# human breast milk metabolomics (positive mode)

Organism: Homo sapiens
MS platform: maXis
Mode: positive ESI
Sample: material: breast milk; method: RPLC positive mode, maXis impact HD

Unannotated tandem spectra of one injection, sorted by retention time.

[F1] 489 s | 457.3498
457.350 (999)
452.768 (77)
385.030 (70)
382.002 (68)
361.299 (83)
357.224 (80)
355.215 (71)
354.219 (79)
353.251 (96)
337.189 (96)
327.859 (74)
302.183 (70)
275.152 (80)
244.933 (68)
240.090 (98)
237.120 (70)
227.202 (138)
223.221 (74)
215.785 (77)
184.985 (74)
172.099 (118)
167.011 (84)
159.087 (80)
150.057 (74)
131.004 (89)
119.082 (74)
111.082 (74)
95.053 (79)

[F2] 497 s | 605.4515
603.411 (144)
561.341 (91)
558.331 (80)
520.757 (83)
508.841 (78)
490.160 (95)
427.737 (82)
426.825 (78)
337.199 (82)
330.904 (82)
326.212 (260)
325.211 (999)
325.166 (95)
320.868 (108)
319.172 (88)
318.128 (82)
311.919 (104)
304.895 (85)
303.218 (93)
286.141 (85)
271.137 (83)
251.057 (85)
218.954 (116)
192.961 (95)
181.051 (91)
171.081 (78)
164.059 (106)
161.130 (109)

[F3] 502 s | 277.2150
275.264 (75)
260.129 (131)
257.165 (93)
243.098 (108)
231.146 (102)
230.252 (86)
219.969 (117)
215.047 (75)
203.089 (79)
202.118 (68)
201.046 (63)
191.091 (115)
189.043 (65)
184.061 (82)
167.065 (88)
155.083 (59)
150.028 (118)
149.024 (999)
137.082 (115)
133.898 (86)
133.065 (56)
124.086 (95)
121.029 (188)
113.056 (117)
105.069 (131)
101.060 (108)
95.082 (102)
91.054 (106)

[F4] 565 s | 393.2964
393.298 (159)
381.244 (68)
298.157 (78)
264.271 (52)
262.903 (51)
227.129 (57)
223.061 (51)
218.025 (54)
211.104 (55)
211.037 (63)
202.899 (51)
199.035 (53)
198.990 (54)
187.118 (63)
184.887 (78)
181.055 (51)
172.101 (97)
167.033 (65)
165.071 (61)
150.027 (159)
149.138 (63)
149.025 (999)
148.983 (71)
138.136 (52)
123.082 (53)
121.030 (62)
113.094 (53)
56.069 (53)

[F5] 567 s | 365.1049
365.107 (999)
363.209 (149)
363.088 (79)
323.150 (106)
321.159 (80)
314.056 (79)
305.080 (89)
277.140 (84)
264.278 (102)
258.880 (94)
237.116 (92)
232.077 (90)
231.203 (96)
226.947 (117)
221.191 (99)
184.893 (129)
167.147 (75)
162.999 (82)
158.964 (72)
158.080 (124)
149.022 (75)
143.081 (74)
131.086 (97)
125.942 (82)
123.080 (82)
113.094 (74)
107.092 (94)
95.085 (89)

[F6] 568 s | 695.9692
591.373 (221)
533.338 (199)
499.218 (259)
487.319 (215)
460.848 (189)
457.279 (199)
365.100 (279)
356.234 (215)
354.821 (218)
346.788 (272)
341.199 (368)
324.964 (208)
320.874 (199)
291.220 (237)
287.861 (269)
252.883 (192)
229.005 (192)
203.130 (551)
189.010 (218)
184.892 (192)
133.103 (240)
125.129 (195)
117.092 (368)
115.074 (282)
108.086 (259)
107.966 (192)
99.081 (218)
87.045 (999)

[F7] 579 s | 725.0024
705.490 (481)
698.438 (443)
591.380 (496)
487.336 (451)
481.353 (466)
457.278 (683)
455.181 (436)
417.252 (466)
399.234 (623)
346.795 (526)
320.865 (458)
298.969 (481)
284.827 (466)
255.165 (931)
226.073 (458)
223.106 (466)
204.134 (436)
203.132 (909)
184.888 (556)
175.991 (451)
162.936 (481)
145.086 (759)
117.096 (548)
115.077 (999)
107.968 (526)
93.128 (526)
87.046 (939)
72.999 (503)

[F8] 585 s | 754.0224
732.513 (313)
709.445 (323)
669.936 (348)
533.325 (575)
457.279 (409)
419.248 (479)
417.252 (570)
372.807 (318)
341.191 (757)
320.222 (404)
319.221 (449)
315.047 (308)
297.004 (313)
284.817 (550)
268.892 (328)
261.172 (515)
250.121 (379)
233.174 (404)
226.952 (605)
204.132 (444)
203.130 (969)
201.124 (389)
200.119 (303)
184.894 (313)
184.072 (308)
145.089 (560)
117.091 (580)
87.044 (999)

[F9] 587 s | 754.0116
750.695 (243)
734.509 (229)
733.482 (387)
707.472 (265)
649.403 (369)
599.363 (240)
417.250 (306)
399.233 (236)
365.105 (229)
341.195 (409)
337.116 (229)
329.253 (240)
320.216 (265)
319.211 (453)
292.245 (243)
284.810 (328)
261.165 (299)
233.196 (280)
216.918 (321)
205.099 (240)
200.123 (479)
175.983 (232)
175.136 (321)
163.092 (295)
145.087 (406)
117.092 (265)
116.888 (258)
87.045 (999)

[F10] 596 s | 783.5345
763.012 (470)
707.453 (533)
631.409 (319)
591.377 (315)
551.415 (290)
502.289 (298)
490.380 (294)
475.284 (407)
417.247 (588)
399.231 (390)
359.202 (344)
261.168 (806)
248.866 (285)
233.178 (638)
203.128 (999)
200.121 (403)
197.119 (294)
184.074 (432)
175.135 (327)
158.961 (374)
157.119 (437)
146.909 (315)
145.987 (302)
145.087 (772)
117.092 (353)
115.078 (306)
107.966 (294)
87.044 (915)

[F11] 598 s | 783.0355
766.487 (628)
765.494 (555)
533.329 (387)
503.345 (382)
491.345 (434)
447.236 (366)
418.247 (387)
417.246 (486)
400.739 (481)
365.106 (429)
359.204 (392)
319.209 (497)
284.814 (513)
262.171 (753)
261.167 (748)
248.133 (361)
229.146 (350)
226.948 (466)
215.167 (361)
206.136 (659)
203.130 (899)
200.121 (601)
184.078 (345)
176.136 (643)
158.963 (502)
145.086 (612)
117.092 (759)
87.045 (999)

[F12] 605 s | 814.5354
814.533 (999)
792.021 (115)
707.472 (77)
649.414 (92)
631.399 (84)
511.171 (76)
493.771 (77)
418.249 (73)
417.248 (115)
359.204 (86)
341.195 (94)
340.989 (73)
318.944 (85)
284.814 (123)
261.186 (77)
258.161 (88)
255.156 (73)
243.943 (81)
204.909 (73)
203.127 (105)
200.127 (145)
173.121 (73)
148.939 (84)
139.070 (82)
137.059 (100)
136.991 (80)
118.095 (85)
87.044 (174)

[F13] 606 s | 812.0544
707.461 (195)
689.431 (188)
649.414 (274)
533.316 (361)
475.292 (166)
417.244 (209)
365.097 (183)
359.213 (174)
324.902 (171)
284.814 (243)
261.168 (464)
243.927 (169)
233.177 (309)
231.990 (164)
229.137 (169)
226.960 (274)
206.134 (185)
204.134 (178)
203.157 (164)
203.127 (640)
200.121 (335)
175.156 (178)
175.132 (314)
157.125 (333)
145.087 (162)
117.089 (269)
115.076 (245)
87.044 (999)

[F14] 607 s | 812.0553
707.453 (309)
696.006 (386)
649.404 (283)
480.743 (287)
417.236 (467)
341.194 (416)
319.208 (339)
313.736 (377)
297.101 (291)
261.169 (497)
243.954 (313)
226.957 (463)
216.919 (544)
206.140 (326)
203.129 (497)
200.121 (480)
186.123 (364)
175.139 (309)
157.132 (347)
146.090 (450)
145.086 (948)
144.985 (356)
117.090 (484)
107.964 (382)
101.099 (506)
99.079 (279)
88.049 (403)
87.044 (999)

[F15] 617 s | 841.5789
820.583 (190)
766.499 (204)
707.446 (206)
631.391 (197)
604.782 (152)
589.383 (150)
535.322 (159)
533.332 (258)
475.283 (388)
457.271 (186)
412.031 (148)
349.257 (161)
341.195 (251)
319.206 (190)
304.149 (148)
261.165 (206)
229.140 (155)
226.954 (222)
203.130 (372)
200.120 (551)
175.135 (233)
145.085 (233)
132.987 (197)
123.072 (146)
117.087 (269)
115.075 (157)
99.079 (172)
87.045 (999)

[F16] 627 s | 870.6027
823.042 (266)
765.488 (209)
715.025 (222)
591.387 (263)
448.978 (219)
399.237 (228)
341.196 (279)
328.234 (228)
320.204 (209)
319.205 (387)
287.183 (203)
261.169 (403)
258.165 (254)
255.147 (352)
233.177 (209)
231.757 (298)
229.144 (336)
226.953 (723)
203.129 (644)
200.122 (999)
184.887 (209)
175.134 (209)
167.196 (203)
145.087 (400)
117.089 (212)
115.084 (257)
88.049 (282)
87.045 (619)

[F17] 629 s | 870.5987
870.597 (443)
844.000 (333)
707.457 (299)
649.423 (438)
591.377 (371)
515.328 (362)
475.285 (362)
457.290 (405)
365.104 (346)
362.926 (316)
359.201 (362)
316.205 (392)
287.196 (375)
261.168 (586)
243.940 (443)
233.175 (759)
229.139 (552)
228.957 (333)
226.955 (578)
206.142 (312)
204.137 (590)
203.131 (814)
200.120 (708)
175.130 (755)
145.086 (312)
117.089 (362)
88.050 (303)
87.044 (999)

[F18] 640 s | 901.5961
901.594 (999)
707.451 (187)
649.414 (159)
533.329 (157)
531.327 (207)
507.174 (149)
487.018 (169)
475.297 (222)
443.142 (179)
399.238 (192)
359.080 (144)
316.207 (202)
287.176 (184)
258.167 (179)
255.158 (207)
240.089 (162)
233.177 (187)
229.150 (197)
226.955 (214)
204.131 (234)
203.130 (376)
200.121 (423)
175.128 (144)
175.035 (172)
158.126 (237)
156.082 (144)
99.077 (184)
87.044 (369)

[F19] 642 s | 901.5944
901.595 (999)
881.577 (152)
795.560 (97)
649.409 (126)
622.281 (105)
593.383 (103)
590.370 (139)
533.333 (165)
499.172 (115)
485.090 (121)
453.191 (116)
448.312 (100)
346.047 (97)
345.726 (92)
336.814 (95)
287.693 (115)
279.149 (98)
264.178 (103)
258.165 (105)
226.952 (152)
216.924 (154)
203.131 (133)
200.124 (118)
195.021 (100)
158.126 (102)
157.123 (185)
101.098 (149)
87.043 (190)

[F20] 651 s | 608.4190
608.419 (999)
471.181 (21)
449.171 (21)
447.138 (23)
406.942 (22)
400.233 (22)
365.108 (23)
348.162 (20)
331.284 (23)
331.222 (83)
313.990 (21)
308.295 (23)
265.967 (23)
216.967 (25)
216.923 (21)
213.011 (21)
200.954 (20)
190.980 (23)
189.079 (20)
162.992 (23)
161.130 (21)
158.085 (21)
133.103 (36)
130.082 (23)
123.946 (26)
113.094 (22)
107.964 (24)
97.106 (25)

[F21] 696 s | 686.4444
686.444 (999)
684.461 (301)
683.442 (247)
655.429 (240)
626.901 (222)
598.395 (233)
591.380 (222)
539.838 (229)
457.284 (229)
452.785 (247)
443.288 (509)
394.747 (290)
394.257 (229)
343.222 (398)
329.972 (222)
327.000 (218)
307.950 (272)
304.951 (226)
298.965 (240)
250.943 (222)
244.996 (272)
243.942 (218)
233.178 (236)
226.953 (684)
179.231 (279)
177.116 (265)
90.979 (254)
87.048 (276)

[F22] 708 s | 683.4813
617.504 (89)
616.497 (178)
615.493 (999)
607.405 (53)
503.282 (56)
495.260 (59)
484.022 (49)
465.378 (48)
443.284 (59)
438.780 (61)
426.291 (56)
411.051 (60)
343.225 (58)
337.953 (49)
315.185 (47)
301.210 (57)
288.135 (48)
259.123 (51)
243.939 (52)
234.175 (50)
226.947 (79)
221.115 (57)
215.143 (74)
193.077 (47)
192.939 (59)
191.905 (47)
155.076 (66)
137.019 (53)

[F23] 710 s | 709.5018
707.401 (47)
706.474 (83)
689.486 (60)
643.512 (151)
642.510 (350)
641.508 (999)
639.932 (48)
626.287 (47)
489.125 (52)
366.953 (51)
364.107 (48)
359.181 (56)
325.215 (49)
301.161 (54)
298.974 (54)
291.240 (50)
287.160 (51)
284.954 (66)
268.941 (49)
237.113 (81)
232.987 (49)
230.994 (53)
217.922 (49)
216.963 (49)
205.111 (49)
175.956 (57)
158.965 (61)
90.975 (98)

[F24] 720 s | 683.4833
680.457 (123)
617.496 (196)
616.501 (662)
615.493 (999)
608.460 (104)
607.396 (95)
603.849 (111)
601.039 (88)
564.398 (88)
482.843 (111)
467.302 (109)
440.527 (114)
383.134 (85)
356.216 (107)
343.228 (82)
325.216 (83)
313.276 (157)
305.819 (87)
301.210 (88)
284.955 (100)
273.205 (85)
242.284 (92)
191.027 (88)
172.105 (114)
158.964 (111)
135.116 (95)
133.083 (175)
117.093 (111)

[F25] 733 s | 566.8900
565.339 (117)
403.018 (117)
387.023 (113)
365.106 (218)
361.012 (121)
343.077 (135)
336.219 (131)
315.997 (115)
311.288 (117)
297.869 (131)
291.964 (144)
261.082 (115)
228.981 (119)
228.951 (115)
227.964 (129)
227.042 (119)
226.951 (999)
209.079 (146)
193.088 (123)
177.017 (176)
161.016 (263)
159.966 (111)
159.039 (142)
158.963 (609)
156.980 (125)
148.990 (135)
120.986 (123)
90.975 (200)

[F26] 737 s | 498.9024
497.382 (164)
422.123 (107)
365.201 (100)
365.106 (378)
363.005 (111)
361.144 (111)
360.215 (154)
335.225 (111)
330.210 (118)
321.762 (124)
282.153 (127)
267.048 (102)
245.108 (104)
238.070 (125)
226.953 (736)
193.085 (109)
184.982 (111)
183.062 (109)
182.893 (105)
177.013 (102)
172.097 (140)
161.038 (104)
158.965 (999)
146.083 (127)
133.101 (107)
107.967 (233)
90.976 (410)
45.928 (100)

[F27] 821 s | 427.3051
427.306 (999)
425.283 (148)
425.226 (106)
387.250 (97)
385.308 (87)
385.281 (87)
359.177 (89)
359.150 (112)
324.345 (104)
288.989 (89)
255.231 (89)
255.174 (99)
247.032 (106)
226.950 (168)
217.088 (96)
205.085 (101)
198.997 (92)
191.066 (99)
189.013 (106)
188.091 (85)
167.039 (99)
148.983 (94)
135.002 (126)
119.009 (96)
109.103 (92)
101.072 (124)
90.979 (139)
56.914 (92)

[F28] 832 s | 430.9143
429.288 (92)
428.391 (53)
428.313 (106)
387.294 (71)
381.245 (55)
365.162 (71)
365.105 (999)
354.346 (54)
347.087 (70)
345.212 (75)
333.255 (50)
330.290 (49)
314.762 (52)
306.818 (54)
305.093 (58)
301.151 (80)
285.220 (54)
267.039 (52)
263.858 (74)
231.022 (60)
229.093 (49)
226.953 (147)
210.097 (53)
188.107 (55)
177.013 (60)
158.963 (142)
123.076 (60)
90.978 (77)

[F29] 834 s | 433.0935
431.393 (67)
389.239 (62)
367.149 (69)
366.148 (64)
366.107 (106)
365.106 (999)
347.094 (92)
305.142 (59)
305.088 (79)
299.154 (64)
287.157 (60)
262.159 (59)
245.158 (76)
226.949 (94)
203.072 (63)
184.931 (57)
165.092 (60)
163.083 (78)
163.043 (85)
161.022 (82)
158.964 (111)
147.007 (57)
144.022 (68)
135.002 (61)
109.062 (65)
104.994 (75)
90.979 (158)
82.943 (78)

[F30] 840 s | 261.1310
261.132 (999)
246.169 (122)
208.102 (97)
206.139 (94)
193.159 (92)
189.090 (400)
188.082 (101)
165.102 (101)
164.104 (96)
161.092 (221)
161.066 (92)
151.108 (115)
148.047 (109)
147.108 (99)
147.072 (101)
146.075 (196)
145.068 (102)
135.083 (114)
133.106 (160)
131.084 (107)
129.048 (110)
126.062 (101)
123.078 (117)
121.082 (97)
119.087 (107)
117.067 (94)
107.963 (130)
103.984 (96)

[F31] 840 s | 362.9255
361.151 (379)
347.094 (689)
331.942 (250)
328.849 (250)
320.166 (254)
319.171 (250)
316.142 (215)
305.143 (233)
267.139 (224)
264.177 (215)
226.952 (599)
214.010 (276)
213.012 (896)
201.051 (241)
191.030 (250)
185.044 (207)
178.115 (310)
170.964 (258)
164.941 (207)
158.963 (719)
158.205 (297)
139.107 (314)
120.990 (293)
107.967 (478)
104.996 (375)
90.977 (999)
81.076 (289)
56.949 (228)
